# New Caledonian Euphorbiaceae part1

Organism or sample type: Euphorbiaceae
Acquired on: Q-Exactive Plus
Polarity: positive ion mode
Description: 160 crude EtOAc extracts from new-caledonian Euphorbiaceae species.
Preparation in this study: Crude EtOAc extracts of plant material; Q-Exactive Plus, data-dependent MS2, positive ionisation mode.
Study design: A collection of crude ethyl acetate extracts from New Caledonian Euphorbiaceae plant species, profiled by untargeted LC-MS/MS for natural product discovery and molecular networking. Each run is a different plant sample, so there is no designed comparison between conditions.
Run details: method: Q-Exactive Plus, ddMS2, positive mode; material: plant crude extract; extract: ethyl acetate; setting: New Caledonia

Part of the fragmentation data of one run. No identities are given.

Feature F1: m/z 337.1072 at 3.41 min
strong (>30%): 305.080 290.057 277.086
medium (5-30%): 337.106 322.083 249.091 262.062 161.059 306.085 294.087 263.070 319.096 287.068 295.096
weak (<5%): 309.112 137.060 81.070 278.090

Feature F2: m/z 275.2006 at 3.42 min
strong (>30%): 275.200 133.101 147.117 105.070 119.085 95.086 91.055 81.070 93.070 107.086 145.101 67.055
medium (5-30%): 159.117 69.070 131.085 79.055 161.132 55.055

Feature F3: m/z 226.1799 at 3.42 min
strong (>30%): 180.174 83.086 81.070 95.086 163.148 97.101 107.086 121.101 226.180 69.070
medium (5-30%): 67.055 93.070 55.055 57.071 181.159 111.081 109.101 124.112

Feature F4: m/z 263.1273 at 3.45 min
strong (>30%): 175.075 171.080 143.085
medium (5-30%): 203.106 177.091 176.079
weak (<5%): 128.062 131.049 172.083 188.083

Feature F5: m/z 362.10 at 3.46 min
strong (>30%): 331.044 332.048 346.068
medium (5-30%): 362.095 328.057 347.071 345.060 313.035 327.050 329.061 303.049
weak (<5%): 311.054

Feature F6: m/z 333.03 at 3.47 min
strong (>30%): 333.029 191.070
medium (5-30%): 317.060 316.053 299.050 205.049 315.018 225.031 287.023 282.048 221.080 279.041 251.046 298.043 300.053 220.073 302.037 318.063

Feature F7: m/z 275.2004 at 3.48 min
strong (>30%): 275.200 133.101 147.117 105.070 119.086 91.055 93.070 81.070 95.086 107.086 131.086
medium (5-30%): 145.101 121.101 67.055 159.117 161.132 79.055 55.055

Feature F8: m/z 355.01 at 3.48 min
strong (>30%): 137.060 323.091 277.086
medium (5-30%): 305.080 161.059 249.090 231.065 295.096 290.057 283.096 114.091 109.065 262.063 151.039
weak (<5%): 322.084 308.900 267.102 291.062

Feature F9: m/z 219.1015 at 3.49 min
strong (>30%): 189.091 174.067 201.091 219.101
medium (5-30%): 131.086 159.080 141.069 64.075 157.064 175.074 129.070 186.067 169.064 190.094 191.106 158.072 170.071 134.956

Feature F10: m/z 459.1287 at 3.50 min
strong (>30%): 161.059 245.044 192.078 205.049 367.081 209.081 132.057
medium (5-30%): 160.052 207.029 181.086 177.055 149.060 210.089 191.070 133.065 252.099 193.085 131.049

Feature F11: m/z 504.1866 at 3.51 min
strong (>30%): 367.081 161.059 192.078 245.044 209.080 252.099 205.049
medium (5-30%): 191.070 160.052 181.085 207.029 193.085 132.057 210.088 149.060 177.054 368.083 175.076

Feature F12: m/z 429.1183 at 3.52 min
strong (>30%): 162.067 131.049 337.070
medium (5-30%): 205.049 207.028 161.060 179.070 245.044 145.064 147.044 137.059 130.041 180.078 165.091 163.074 133.065 209.044 151.075

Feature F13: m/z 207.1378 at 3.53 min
strong (>30%): 109.065 111.080 207.137 147.117 115.964 189.127 184.969 149.096 119.049 151.075 147.044 107.086
medium (5-30%): 165.127 91.055 85.029 123.080 161.132 121.101

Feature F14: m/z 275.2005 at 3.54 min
strong (>30%): 275.200 133.101 105.070 119.086 147.117 91.055 81.070
medium (5-30%): 95.086 145.101 93.070 107.086 131.086 67.055 55.055 69.070 159.117 121.101 257.190

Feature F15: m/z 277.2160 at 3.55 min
strong (>30%): 93.070 81.070 107.086 95.086 79.055 67.055 135.117 277.216 121.101 133.101 69.070 109.101 71.086 55.055 83.086 111.081 105.070
medium (5-30%): 119.085

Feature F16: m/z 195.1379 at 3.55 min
strong (>30%): 81.070 135.117 93.070 67.055 133.101 95.086 107.086 91.055
medium (5-30%): 149.132 79.055 195.138 159.117 81.034 177.127 69.070 131.086 117.070 97.065

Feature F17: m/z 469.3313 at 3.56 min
strong (>30%): 189.163 135.117 121.101 95.086 107.086 203.179 149.132 119.086 423.326 109.101 191.179 147.117 163.148 123.117 201.164 133.101
medium (5-30%): 81.070 161.132

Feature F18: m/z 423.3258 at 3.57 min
strong (>30%): 377.320 95.086 189.164 423.326 201.164 107.086 187.148 163.148 121.101 135.117 81.070 281.226 119.086 229.195 241.195 109.101 149.133 239.178

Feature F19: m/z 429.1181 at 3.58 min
strong (>30%): 131.049 162.067 337.070 205.049 179.070 245.044
medium (5-30%): 207.029 161.060 145.065 147.044 163.075 180.078 130.041 151.076 209.044 137.060 219.028 133.065

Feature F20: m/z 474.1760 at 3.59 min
strong (>30%): 337.070 162.067 131.049 205.049 179.070
medium (5-30%): 161.059 245.044 163.075 207.028 338.073 387.108 263.054 222.088 369.095 145.065 147.044 209.044 137.060

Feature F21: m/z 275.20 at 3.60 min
strong (>30%): 275.200 133.101 119.086 147.117 105.070 81.070 91.055 95.086 93.070 107.086
medium (5-30%): 145.101 131.085 67.055 159.117 121.101 149.096 79.055 55.055

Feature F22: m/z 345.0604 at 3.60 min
strong (>30%): 313.034 330.037 345.060
medium (5-30%): 314.039 315.013 285.039 331.040
weak (<5%): 329.029 312.025 301.034

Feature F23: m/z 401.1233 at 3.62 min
strong (>30%): 194.094
medium (5-30%): 165.055 179.070 133.065 193.086 147.044 161.060 223.060 195.098 105.070 207.029
weak (<5%): 178.062 163.075 133.028

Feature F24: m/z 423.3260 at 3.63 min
strong (>30%): 377.320 95.086 423.325 135.117 281.227 201.163 107.086 121.101 189.163 81.070 119.086 109.101 203.179 163.148 187.148 149.132 145.101 229.194

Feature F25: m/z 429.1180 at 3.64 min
strong (>30%): 162.067 131.049 337.070 64.089 205.049
medium (5-30%): 179.070 145.065 207.028 161.060 245.044 147.044 151.076 137.060 163.074 180.078 338.072 105.070 130.041

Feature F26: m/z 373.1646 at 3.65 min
strong (>30%): 137.060 151.075 253.122 189.091 285.112 253.086
medium (5-30%): 157.065 221.060 267.101 221.095 225.091 129.070 163.075 161.059 249.091 175.075 119.049 161.096

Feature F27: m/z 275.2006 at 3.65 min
strong (>30%): 133.101 105.070 275.200 119.086 203.070 147.117 91.055 81.070 93.070 107.086 145.101 67.055
medium (5-30%): 131.085 95.086 79.055 121.101 159.117 63.898

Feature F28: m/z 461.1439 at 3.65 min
strong (>30%): 257.080 153.018
medium (5-30%): 109.029 81.034 171.029 69.034 195.028 127.039 131.049 258.084 85.029 97.029
weak (<5%): 187.060 261.040 243.029 99.044

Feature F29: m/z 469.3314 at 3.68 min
strong (>30%): 135.117 189.163 121.101 107.086 95.086 149.132 119.086 203.179 147.117 109.101 191.179 163.148 133.101 423.325 123.117
medium (5-30%): 81.070 201.164 161.132

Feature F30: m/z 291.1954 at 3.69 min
strong (>30%): 135.080 149.096 291.195 81.070 119.086 109.065 105.070 107.049 121.065 93.070 67.055 107.086 145.101 95.086 64.088 79.055 131.086 161.096

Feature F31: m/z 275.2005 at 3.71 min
strong (>30%): 133.101 275.200 119.086 105.070 147.117 81.070 91.055 93.070 107.086 95.086
medium (5-30%): 131.085 67.055 55.055 159.117 145.101 79.055 69.070 121.101

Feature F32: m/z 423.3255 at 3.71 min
strong (>30%): 377.320 95.086 423.325 107.086 281.226 121.101 81.070 201.163 135.117 149.132 109.101 119.086 163.148 187.148 189.164
medium (5-30%): 145.101 239.179 215.179

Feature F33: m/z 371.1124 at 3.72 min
strong (>30%): 164.083 209.044 163.075
medium (5-30%): 131.049 207.029 103.054 107.049 149.060 135.080 165.087 148.052
weak (<5%): 233.044 133.065 179.034 223.060 132.057 163.039

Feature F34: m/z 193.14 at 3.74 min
strong (>30%): 119.049
medium (5-30%): 120.052 193.141 100.076
weak (<5%): 72.045

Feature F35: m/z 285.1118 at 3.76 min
strong (>30%): 253.085 225.091
medium (5-30%): 221.059 161.059 285.112 254.090 238.062 193.065
weak (<5%): 270.087

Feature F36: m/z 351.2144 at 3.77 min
strong (>30%): 351.214 81.070
medium (5-30%): 93.070 107.086 95.085 105.070 119.086 67.055 79.055 131.086 135.080 91.054 109.101 157.101 143.086 159.117 133.101 147.045

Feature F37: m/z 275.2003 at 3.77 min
strong (>30%): 275.200 133.101 105.070 119.086 147.117 91.054 81.070 145.101 93.070 95.086 107.086
medium (5-30%): 159.117 67.055 131.086 203.070 69.070 161.132 149.096

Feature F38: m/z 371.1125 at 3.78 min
strong (>30%): 164.083 207.028 209.044
medium (5-30%): 163.075 131.049 103.054 149.059 179.034 107.049 371.111 165.089 135.080 247.060 133.065
weak (<5%): 221.043 137.060 148.051 163.039

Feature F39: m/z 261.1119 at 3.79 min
strong (>30%): 201.091 219.101 189.091
medium (5-30%): 186.068 159.080 141.070 169.064 202.094 174.067 131.085 170.072
weak (<5%): 191.106 175.075 190.094 220.105 157.065

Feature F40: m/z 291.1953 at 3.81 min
strong (>30%): 81.070 119.086 135.080 291.194 149.096 147.080 145.101 95.086 93.070 131.085 79.055 107.086 133.101 105.070 109.065 117.070 161.096 107.049

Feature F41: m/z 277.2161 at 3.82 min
strong (>30%): 111.080 93.070 81.070 107.086 55.019 95.086 133.101 121.101 67.055 79.055 277.215 83.086 55.055 135.117 105.070 119.085 69.070 91.054

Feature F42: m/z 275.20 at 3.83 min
strong (>30%): 133.101 275.200 119.086 105.070 147.117 91.055 81.070 145.101 67.055 93.070 159.117 95.086
medium (5-30%): 131.085 107.086 55.055 69.070 121.101 109.101

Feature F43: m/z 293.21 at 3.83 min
strong (>30%): 95.049 81.070 293.210 95.086 67.055 93.070 107.086 119.085 149.096 105.070 79.055 83.086 55.055 275.200 133.101 125.096 151.112 121.101

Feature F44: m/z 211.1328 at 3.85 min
strong (>30%): 81.034 83.050 83.086 81.070 95.049
medium (5-30%): 79.055 105.070 55.055 91.055 119.086 67.055 93.070 147.117 157.101 193.122 95.086 133.101 107.086

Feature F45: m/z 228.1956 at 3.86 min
strong (>30%): 95.086 109.101 67.055 83.086 212.065 81.070 63.930
medium (5-30%): 97.101 55.055 69.070 175.148 119.085 133.101 93.070 123.117 107.086 121.101 100.112

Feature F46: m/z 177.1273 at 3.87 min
strong (>30%): 177.127 159.117
medium (5-30%): 93.070 133.101 81.070 121.101 107.086 131.085 149.132 145.028 117.070 79.055 95.086 67.055 91.055 135.117 105.070 69.070

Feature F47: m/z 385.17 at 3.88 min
strong (>30%): 267.067 285.078 229.052 297.112
medium (5-30%): 161.059 257.083 293.117 265.086 271.062 349.146 137.060 233.096 255.067 72.938 261.091 90.948 265.052 237.057

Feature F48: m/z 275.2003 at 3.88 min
strong (>30%): 133.101 275.200 105.070 119.086 147.117 91.055 81.070 93.070 145.101 95.086
medium (5-30%): 107.086 131.085 67.055 159.117 69.070 79.055 55.055 121.101

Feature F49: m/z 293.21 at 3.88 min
strong (>30%): 151.112 293.210 107.086 95.086 81.070 95.049 93.070 119.086 275.200 67.055
medium (5-30%): 133.101 109.101 69.070 105.070 71.086 79.055 149.096 91.055

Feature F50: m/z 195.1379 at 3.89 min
strong (>30%): 81.070 93.070 67.055 135.117 81.034 95.086 133.101 107.086 79.055 195.138
medium (5-30%): 159.117 91.055 149.132 83.050 121.065 177.127 117.070 131.085

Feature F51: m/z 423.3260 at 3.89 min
strong (>30%): 377.321 95.086 423.325 107.086 121.101 201.163 135.117 281.226 81.070 119.086 163.148 109.101 187.148 189.163 149.132 133.101
medium (5-30%): 239.179 93.070

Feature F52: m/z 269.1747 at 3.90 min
strong (>30%): 163.112 163.148
medium (5-30%): 191.143 205.158 177.127 161.096 107.086 233.154 63.899 165.128 173.132 95.086 93.070 135.080 111.081 81.070 147.117 161.132

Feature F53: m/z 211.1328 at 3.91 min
strong (>30%): 81.034 83.050 83.086 81.070 95.049
medium (5-30%): 67.055 79.055 119.086 91.055 55.055 95.086 105.070 93.070 147.117 133.101 193.122 157.101 69.070

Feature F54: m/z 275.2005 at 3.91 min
strong (>30%): 133.101 105.070 119.086 275.200 147.117 91.055 93.070 81.070 107.086 95.086 67.055 79.055 55.055 145.101 69.070
medium (5-30%): 121.101 131.085 159.117

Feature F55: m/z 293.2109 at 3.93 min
strong (>30%): 81.070 95.086 93.070 107.086 69.070 67.055 121.101 119.086 79.055 109.101 95.049 133.101 105.070 123.080 137.096 275.200 97.101 55.055

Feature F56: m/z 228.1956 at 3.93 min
strong (>30%): 95.086 109.101 81.070 67.055 83.086
medium (5-30%): 97.101 55.055 69.070 175.148 212.065 119.085 133.101 93.070 107.086 123.117 147.116 111.081 97.065

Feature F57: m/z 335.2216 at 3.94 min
strong (>30%): 133.101 119.086 275.200 105.070 81.070 91.055 95.086 107.086 147.117 67.055 93.070 145.101 109.101 69.070 79.055 131.085 121.101
medium (5-30%): 159.117

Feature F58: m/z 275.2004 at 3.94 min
strong (>30%): 133.101 275.200 105.070 119.086 147.117 91.055 81.070 93.070 107.086 95.086 145.101
medium (5-30%): 67.055 69.070 79.055 131.085 159.117 121.101 55.055

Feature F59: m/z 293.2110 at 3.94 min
strong (>30%): 81.070 95.086 107.086 151.112 275.200 67.055 119.086 293.210 93.070 133.101 79.055 121.101 95.049 105.070 69.070 147.117 109.101 109.065

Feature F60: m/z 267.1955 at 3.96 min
strong (>30%): 109.065 81.070 95.086 121.101 93.070 69.070 245.047 133.101 67.055
medium (5-30%): 137.060 111.080 119.086 137.096 79.055 85.102 165.127 151.111 83.086
